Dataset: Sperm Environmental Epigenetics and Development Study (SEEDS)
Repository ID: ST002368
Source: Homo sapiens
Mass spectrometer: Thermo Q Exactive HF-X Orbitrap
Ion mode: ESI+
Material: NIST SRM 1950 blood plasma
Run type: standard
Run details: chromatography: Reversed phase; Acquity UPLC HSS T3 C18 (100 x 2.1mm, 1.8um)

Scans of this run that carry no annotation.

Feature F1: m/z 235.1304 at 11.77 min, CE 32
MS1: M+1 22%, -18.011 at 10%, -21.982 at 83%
TOP, > 50 %	235.1296
MID, 5–20 %	56.9651 84.9596 100.9904 181.0527 189.0430 199.0635 207.0528
LOW, ≤ 5 %	113.9425 145.0167 163.0276 179.1059 188.9673 202.8945 202.9827 206.9273 220.9049 221.0266

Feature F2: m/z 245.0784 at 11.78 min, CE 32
TOP, > 50 %	84.9600 183.9124 218.8663
HIGH, 20–50 %	84.9381 199.9443 201.0231 201.9231 202.8731 203.8817 212.9467 213.9595 217.0323 217.0749 217.9546 220.8848 227.1842 231.0410
MID, 5–20 %	199.0230

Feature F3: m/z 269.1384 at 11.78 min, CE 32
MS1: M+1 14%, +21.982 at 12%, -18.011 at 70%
TOP, > 50 %	195.1016
MID, 5–20 %	80.9476 84.9599 163.0756 173.0115 173.0486 175.0461 189.0059 204.8889 210.9373 222.8982 237.1134 240.9130 241.0761 255.0771
LOW, ≤ 5 %	154.9994 158.9934 193.0543

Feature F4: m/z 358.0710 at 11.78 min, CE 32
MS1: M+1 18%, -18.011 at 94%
TOP, > 50 %	222.0349 225.0217 254.0764 298.0683
HIGH, 20–50 %	329.8969

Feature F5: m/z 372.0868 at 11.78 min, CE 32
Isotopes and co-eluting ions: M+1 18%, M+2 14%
TOP, > 50 %	55.9346 238.0660 280.0117 340.0571
HIGH, 20–50 %	72.9363 90.9211 113.0310 118.9151 212.9816

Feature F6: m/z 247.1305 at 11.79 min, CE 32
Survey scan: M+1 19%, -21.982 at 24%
TOP, > 50 %	247.1305
HIGH, 20–50 %	219.0267 232.9281 233.0439
MID, 5–20 %	84.9595 158.9286 171.0055 183.9118 184.9113 186.9245 189.0165 200.9445 201.0167 202.9217 203.0320 204.9344 214.9607 218.9546

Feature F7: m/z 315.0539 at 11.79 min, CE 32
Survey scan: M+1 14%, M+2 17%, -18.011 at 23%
TOP, > 50 %	305.0695 315.0540
HIGH, 20–50 %	56.9650 70.9806 84.9598
MID, 5–20 %	72.9601 185.0962 239.0372 241.0556 242.0240 257.0504 259.0710 260.0378 287.0602 301.0624
LOW, ≤ 5 %	71.9518 256.0042 277.0394

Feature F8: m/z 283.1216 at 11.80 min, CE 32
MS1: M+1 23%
TOP, > 50 %	269.1061
HIGH, 20–50 %	251.0956
MID, 5–20 %	84.9601 195.0701 213.0794 223.0656 241.0760 251.1823
LOW, ≤ 5 %	239.0969

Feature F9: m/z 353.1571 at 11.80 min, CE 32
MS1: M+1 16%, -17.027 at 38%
TOP, > 50 %	185.0967
HIGH, 20–50 %	266.9865
MID, 5–20 %	59.9819

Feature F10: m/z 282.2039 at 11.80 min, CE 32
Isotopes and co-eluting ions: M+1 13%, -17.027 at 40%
TOP, > 50 %	250.1778 282.2064
MID, 5–20 %	269.1077
LOW, ≤ 5 %	250.2369 251.0944 253.8828

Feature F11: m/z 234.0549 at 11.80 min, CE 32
TOP, > 50 %	145.0502 174.0507 202.0479
HIGH, 20–50 %	72.9368 84.9597 90.9480 220.0279
MID, 5–20 %	71.9287 72.9230 99.0448 102.9467 142.9771 156.0410 158.9736 173.0491 173.9739 220.9073

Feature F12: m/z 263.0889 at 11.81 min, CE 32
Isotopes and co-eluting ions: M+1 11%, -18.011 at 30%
TOP, > 50 %	84.9597 174.9010 248.9039 263.0856
HIGH, 20–50 %	190.8742 192.9123 208.8833 234.9941 248.0000
MID, 5–20 %	74.9717 156.8906 188.1499

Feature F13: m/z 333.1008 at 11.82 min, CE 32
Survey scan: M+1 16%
TOP, > 50 %	305.0749 323.0801
HIGH, 20–50 %	56.9650 185.0962 259.0220 261.0412 315.0536
MID, 5–20 %	70.9806 186.1008 218.8690 241.0563 257.0489 260.0395 275.0664 287.0635 289.0403 307.0486 319.0844

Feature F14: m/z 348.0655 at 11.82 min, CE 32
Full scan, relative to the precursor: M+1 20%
TOP, > 50 %	184.0886 186.1040
HIGH, 20–50 %	185.0965 316.0577
MID, 5–20 %	84.9600 171.0812 302.0383 306.0736 324.0860 334.0674
LOW, ≤ 5 %	56.9652 70.9809 186.1415 228.9949 246.0011 305.0670 315.0557 333.8553

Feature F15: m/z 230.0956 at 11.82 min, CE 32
TOP, > 50 %	185.0963
MID, 5–20 %	170.0729
LOW, ≤ 5 %	186.0994

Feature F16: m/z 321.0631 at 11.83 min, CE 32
TOP, > 50 %	185.0963
HIGH, 20–50 %	259.0269 305.0305 307.0470
MID, 5–20 %	287.0215 319.0127
LOW, ≤ 5 %	170.0736 184.0888 186.0993 233.0097 243.0287 261.0233 275.0161 289.0363

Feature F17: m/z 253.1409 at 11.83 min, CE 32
TOP, > 50 %	253.1404
HIGH, 20–50 %	66.3663 67.8356

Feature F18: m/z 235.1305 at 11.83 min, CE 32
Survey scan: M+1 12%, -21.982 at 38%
TOP, > 50 %	235.1301
MID, 5–20 %	84.9595 145.0172 163.0285 189.0439 203.0578 206.9259 207.0529 220.9099
LOW, ≤ 5 %	72.9382 100.9906 119.0004 121.0670 158.9062 170.9566 174.9014 202.9840 225.0935

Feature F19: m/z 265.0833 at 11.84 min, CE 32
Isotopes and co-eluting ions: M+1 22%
TOP, > 50 %	167.0856

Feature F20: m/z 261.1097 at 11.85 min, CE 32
TOP, > 50 %	84.9600 135.0139 153.0236 169.9269 201.0451 203.1047
HIGH, 20–50 %	100.9440 115.0075 168.9260 186.9322 203.9432 214.9619 232.8796

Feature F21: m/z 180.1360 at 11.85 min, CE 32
TOP, > 50 %	84.9597
MID, 5–20 %	88.9526 100.9526 102.9694 116.9860 134.9962 145.9665
LOW, ≤ 5 %	70.9422 87.9449 149.0260

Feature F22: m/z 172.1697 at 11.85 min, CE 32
TOP, > 50 %	159.0133 172.1698
HIGH, 20–50 %	158.0173
MID, 5–20 %	80.9453 96.9627 116.9663 130.9820 144.9977 156.9972
LOW, ≤ 5 %	57.0702 98.9550 112.9701 129.9857 141.0024

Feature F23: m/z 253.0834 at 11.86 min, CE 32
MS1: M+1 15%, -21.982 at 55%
TOP, > 50 %	84.9599 253.0864

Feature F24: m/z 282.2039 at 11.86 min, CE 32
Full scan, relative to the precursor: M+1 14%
TOP, > 50 %	250.1778 282.2040

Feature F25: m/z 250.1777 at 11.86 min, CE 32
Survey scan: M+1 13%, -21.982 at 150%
TOP, > 50 %	250.1778
LOW, ≤ 5 %	250.2701

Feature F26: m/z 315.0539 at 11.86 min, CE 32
TOP, > 50 %	301.0596 305.0668 315.0553
HIGH, 20–50 %	56.9651 84.9601 301.1301
MID, 5–20 %	172.1278 188.9188 188.9601 260.0378 287.1497

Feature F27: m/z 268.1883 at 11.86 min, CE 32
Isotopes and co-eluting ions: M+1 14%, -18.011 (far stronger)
TOP, > 50 %	250.1779 268.1887

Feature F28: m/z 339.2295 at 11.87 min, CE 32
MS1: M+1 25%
TOP, > 50 %	339.2299
LOW, ≤ 5 %	72.9371 80.9471 167.0889 185.0964 202.8750 218.8692 220.8835 280.0836 304.9448 310.9370 322.9568

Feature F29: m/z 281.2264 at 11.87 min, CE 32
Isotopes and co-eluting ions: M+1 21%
TOP, > 50 %	250.1777
HIGH, 20–50 %	281.2289

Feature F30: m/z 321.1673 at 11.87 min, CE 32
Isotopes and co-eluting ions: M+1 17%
TOP, > 50 %	321.1640
MID, 5–20 %	206.8867
LOW, ≤ 5 %	72.9369 204.8738 216.8710 220.8793 292.9188 306.9410

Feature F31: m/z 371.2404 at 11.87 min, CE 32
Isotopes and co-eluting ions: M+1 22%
TOP, > 50 %	371.2439
LOW, ≤ 5 %	61.9760 167.0855 202.8739 218.8688 247.9383 322.9600 339.2278

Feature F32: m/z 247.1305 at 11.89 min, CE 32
TOP, > 50 %	84.9597 184.9124 201.0147 219.0259 219.0902 232.9278 233.0430
HIGH, 20–50 %	158.9281 171.0075 183.9130 186.9258 189.0176 200.9490 203.0334 214.9595 218.9548
MID, 5–20 %	215.0323 215.0925

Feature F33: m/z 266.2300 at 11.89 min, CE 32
TOP, > 50 %	168.0890 234.2039
MID, 5–20 %	167.0858 237.9092 266.2317
LOW, ≤ 5 %	84.9595 219.8998 248.2221

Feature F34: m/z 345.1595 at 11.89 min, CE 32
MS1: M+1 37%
TOP, > 50 %	285.1557 313.1517 331.1436
HIGH, 20–50 %	90.9479 267.1455 281.1081 296.9540
MID, 5–20 %	55.9346 72.9372 89.9392 102.9469 112.9564 128.9642 130.9657 202.8738 278.9441 293.0738 314.9605

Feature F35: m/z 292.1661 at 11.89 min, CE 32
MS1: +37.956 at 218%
TOP, > 50 %	292.1651
HIGH, 20–50 %	280.1656
MID, 5–20 %	84.9595 219.8722 220.8813 221.8834 246.0578 261.8911 262.1575 274.1580 277.9185
LOW, ≤ 5 %	106.0276 207.8723 218.8713 235.8953 239.1808 239.2373

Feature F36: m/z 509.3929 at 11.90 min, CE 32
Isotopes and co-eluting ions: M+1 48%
TOP, > 50 %	250.1776 282.2056
MID, 5–20 %	57.7352

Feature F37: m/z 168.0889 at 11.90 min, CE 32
TOP, > 50 %	106.9433 108.9593 168.0887
HIGH, 20–50 %	75.9354 90.9482 93.9353 102.9477
MID, 5–20 %	59.9408 76.9332 91.9667 104.9478 106.9630 121.9416 122.9381 135.9568 136.9541 153.9668 154.9645

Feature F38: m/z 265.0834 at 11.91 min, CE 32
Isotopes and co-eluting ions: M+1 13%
TOP, > 50 %	167.0857
MID, 5–20 %	202.9856 220.9970 233.2036
LOW, ≤ 5 %	84.9603 146.9755 232.9959 237.9104 251.0060

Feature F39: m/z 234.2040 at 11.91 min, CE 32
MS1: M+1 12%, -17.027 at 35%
TOP, > 50 %	234.2039
MID, 5–20 %	145.0493 174.0522 202.0477
LOW, ≤ 5 %	55.9347 71.9292 72.9368 84.9595 90.9471 100.9902 116.9636 142.9794 155.0403 158.9741 173.0488 201.0469 206.0095 220.0296

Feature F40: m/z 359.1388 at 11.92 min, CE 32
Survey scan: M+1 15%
TOP, > 50 %	281.1076 345.1249
HIGH, 20–50 %	55.9348 72.9373 130.9680 207.2603 229.7772 284.0604 295.0840 299.1794

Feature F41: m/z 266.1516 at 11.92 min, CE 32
TOP, > 50 %	234.2039
MID, 5–20 %	84.9597 168.0902 219.8986 237.9085 251.9232
LOW, ≤ 5 %	234.2586

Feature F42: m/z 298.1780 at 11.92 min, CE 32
TOP, > 50 %	284.1528
HIGH, 20–50 %	253.8647 266.1414
MID, 5–20 %	57.9353 72.9369 84.9598 197.8767 203.8620 271.8781 281.0557 282.0537 282.1333 283.9153 284.0315 288.1888
LOW, ≤ 5 %	252.8992 264.1256 265.9017

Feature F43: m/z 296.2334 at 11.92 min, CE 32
TOP, > 50 %	69.0449 195.8747 281.9150 283.0286 296.2305
HIGH, 20–50 %	84.9594 177.8645 201.8643 207.8759 213.8845 225.8859 251.8658 263.8993 265.0190 268.1746 269.8771 281.0512 286.1857

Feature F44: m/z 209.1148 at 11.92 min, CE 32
TOP, > 50 %	84.9598
HIGH, 20–50 %	144.9789 176.9836 209.1163
MID, 5–20 %	99.0808 114.9851 130.9795 131.0009 132.9951 148.9907 158.9744 162.9940
LOW, ≤ 5 %	57.0700 72.9373 153.0913 162.9622 177.0134 190.2407

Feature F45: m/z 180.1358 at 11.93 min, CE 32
TOP, > 50 %	84.9598
MID, 5–20 %	88.9526 100.9528 102.9695 116.9860 134.9960 145.9665
LOW, ≤ 5 %	87.9444 149.0242

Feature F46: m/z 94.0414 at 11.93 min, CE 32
TOP, > 50 %	94.0423
HIGH, 20–50 %	67.0543
MID, 5–20 %	55.0542 61.9277 66.0468

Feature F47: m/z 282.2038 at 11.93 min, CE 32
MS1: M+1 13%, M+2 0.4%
TOP, > 50 %	250.1776 282.2043

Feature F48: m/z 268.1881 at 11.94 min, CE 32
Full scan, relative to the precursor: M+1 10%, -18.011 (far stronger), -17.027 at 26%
TOP, > 50 %	250.1779 268.1892
MID, 5–20 %	84.9596 222.8989
LOW, ≤ 5 %	80.9483 111.0797 115.9701 240.9107

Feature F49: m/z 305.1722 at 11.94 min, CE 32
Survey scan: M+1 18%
TOP, > 50 %	305.1691
MID, 5–20 %	201.8635 202.8737 218.8688 219.8741 220.8843
LOW, ≤ 5 %	51.9403 67.9350 84.9597 203.8805 216.8907 217.8612 221.8844 234.9016 242.9055 273.1487 276.8517 290.9598

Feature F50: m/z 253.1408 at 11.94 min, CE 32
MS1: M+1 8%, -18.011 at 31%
TOP, > 50 %	253.1388
HIGH, 20–50 %	84.9599 221.1525 238.9457
MID, 5–20 %	80.9480 98.9844 163.0070 175.0069 206.9264 238.8731

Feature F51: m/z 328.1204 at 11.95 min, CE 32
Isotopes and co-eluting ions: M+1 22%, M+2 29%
TOP, > 50 %	300.1266
MID, 5–20 %	98.9850 146.9766 282.1161 328.1201

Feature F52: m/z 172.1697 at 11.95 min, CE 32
TOP, > 50 %	159.0131
HIGH, 20–50 %	158.0171
MID, 5–20 %	80.9452 96.9626 116.9662 130.9818 156.9970 172.1700
LOW, ≤ 5 %	98.9555 112.9702 129.9853 141.0024 144.9974

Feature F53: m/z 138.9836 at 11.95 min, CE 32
TOP, > 50 %	128.3380 134.1827

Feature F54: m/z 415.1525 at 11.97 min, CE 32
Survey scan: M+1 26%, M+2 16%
TOP, > 50 %	142.9387
MID, 5–20 %	415.1478

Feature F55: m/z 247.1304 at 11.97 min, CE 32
TOP, > 50 %	219.0898 247.1296
HIGH, 20–50 %	184.9113 201.0795 219.0287 232.9258 233.0421 237.1021
MID, 5–20 %	84.9596 158.9279 171.0070 183.0688 183.9121 186.9244 189.0176 201.0168 203.0319 218.9545

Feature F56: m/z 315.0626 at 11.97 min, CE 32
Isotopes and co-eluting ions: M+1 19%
TOP, > 50 %	187.0743 297.0517 301.0597
MID, 5–20 %	80.9482 146.1036 175.8521 302.7756

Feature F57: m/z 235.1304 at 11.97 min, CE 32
TOP, > 50 %	84.9596 163.0274 189.0426 207.0562
HIGH, 20–50 %	73.9924 127.9827 145.0522 147.1167 179.1060 188.9663 192.9104 203.0553 206.9268 206.9768 220.9901

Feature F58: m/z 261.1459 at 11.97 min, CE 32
TOP, > 50 %	219.0905
HIGH, 20–50 %	84.9602 135.0131 201.0817 237.1012
MID, 5–20 %	153.0247 168.9200 169.9256 173.0496 186.9301 201.0444 203.1048 203.9402 204.9401 214.9631 233.1077 247.0922
LOW, ≤ 5 %	183.0729

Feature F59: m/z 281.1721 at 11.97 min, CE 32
TOP, > 50 %	165.0887 281.1703
HIGH, 20–50 %	250.1799
MID, 5–20 %	72.9350 82.9457 84.9600 153.0526 174.8997 208.8835 226.8931 238.9004 252.8832

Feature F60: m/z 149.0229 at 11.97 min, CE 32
TOP, > 50 %	84.9598
HIGH, 20–50 %	149.0231
MID, 5–20 %	82.4855 106.2313 121.0291

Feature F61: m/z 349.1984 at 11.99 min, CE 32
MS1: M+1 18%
TOP, > 50 %	349.1966
LOW, ≤ 5 %	52.0664 72.9690 122.0737 188.9751 317.1314 319.3602

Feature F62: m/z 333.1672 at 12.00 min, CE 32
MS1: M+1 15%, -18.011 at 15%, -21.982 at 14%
TOP, > 50 %	333.1633
LOW, ≤ 5 %	109.0659 116.0345 218.8651 220.8772

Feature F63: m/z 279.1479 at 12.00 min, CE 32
TOP, > 50 %	219.0916
HIGH, 20–50 %	201.0805 237.1005
MID, 5–20 %	149.0237 183.0690 201.0451 233.1086
LOW, ≤ 5 %	57.0703 84.9598

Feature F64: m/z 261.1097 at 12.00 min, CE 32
TOP, > 50 %	219.0905
HIGH, 20–50 %	201.0800 237.1010
MID, 5–20 %	84.9598 183.0695 233.1069 247.0859
LOW, ≤ 5 %	57.0701

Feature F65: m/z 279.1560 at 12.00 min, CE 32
TOP, > 50 %	219.0914
HIGH, 20–50 %	201.0816 237.1012
MID, 5–20 %	149.0234 183.0698 201.0459 233.1080 279.1579
LOW, ≤ 5 %	57.0701

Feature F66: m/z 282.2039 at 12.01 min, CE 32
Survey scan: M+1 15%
TOP, > 50 %	250.1778 282.2046

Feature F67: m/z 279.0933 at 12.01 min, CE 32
TOP, > 50 %	219.0911 279.0939
HIGH, 20–50 %	201.0806 237.1010
MID, 5–20 %	149.0232 183.0696 201.0450 233.1082
LOW, ≤ 5 %	57.0700

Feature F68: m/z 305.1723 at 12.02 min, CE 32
TOP, > 50 %	202.8743 218.8692 220.8843
HIGH, 20–50 %	219.8741
MID, 5–20 %	51.9402 67.9352 84.9381 84.9595 201.8641 203.8784 216.8899 219.0885 221.8839 234.8974 242.9051 259.0838 276.8528 290.9615

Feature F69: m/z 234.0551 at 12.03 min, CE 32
TOP, > 50 %	145.0503 174.0519 202.0499 220.0358
HIGH, 20–50 %	72.9373 84.9599 90.9484 102.9476 132.9592 156.0414 173.0484 220.0952
MID, 5–20 %	89.9394 107.8629 142.9801 158.9765 177.9577 219.9734

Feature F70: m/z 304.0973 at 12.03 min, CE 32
TOP, > 50 %	218.8684 220.8833 243.1349 258.1576
HIGH, 20–50 %	202.8740 276.0674 290.9612
MID, 5–20 %	51.9402 67.9349 201.8649 203.8790 219.8802 225.0201 276.8481 289.9290

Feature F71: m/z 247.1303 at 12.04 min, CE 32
TOP, > 50 %	219.0904 247.1304
HIGH, 20–50 %	201.0799 237.1009
MID, 5–20 %	84.9597 183.0692 184.9119 219.0292 232.9288 233.0443 233.1073
LOW, ≤ 5 %	158.9284 171.0068 189.0172 201.0164 215.0318

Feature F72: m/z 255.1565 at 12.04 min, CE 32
TOP, > 50 %	84.9598
HIGH, 20–50 %	80.9483 139.0737 196.9204 208.9776 213.0114 222.9928 223.1324 240.9383 240.9994 241.0427
MID, 5–20 %	164.9898 194.9995 198.9279 211.0269 214.9289 226.9832 227.0275

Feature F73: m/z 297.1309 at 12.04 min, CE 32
TOP, > 50 %	283.0307 297.1325
HIGH, 20–50 %	265.0208 281.0498
MID, 5–20 %	73.0468 84.9595 208.8820 253.8665 266.9992 268.8194 283.0983 285.0435
LOW, ≤ 5 %	57.9350 84.9376 279.2295 281.1031

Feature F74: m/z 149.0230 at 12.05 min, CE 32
TOP, > 50 %	84.9597
HIGH, 20–50 %	149.0240
MID, 5–20 %	73.0133 132.0093
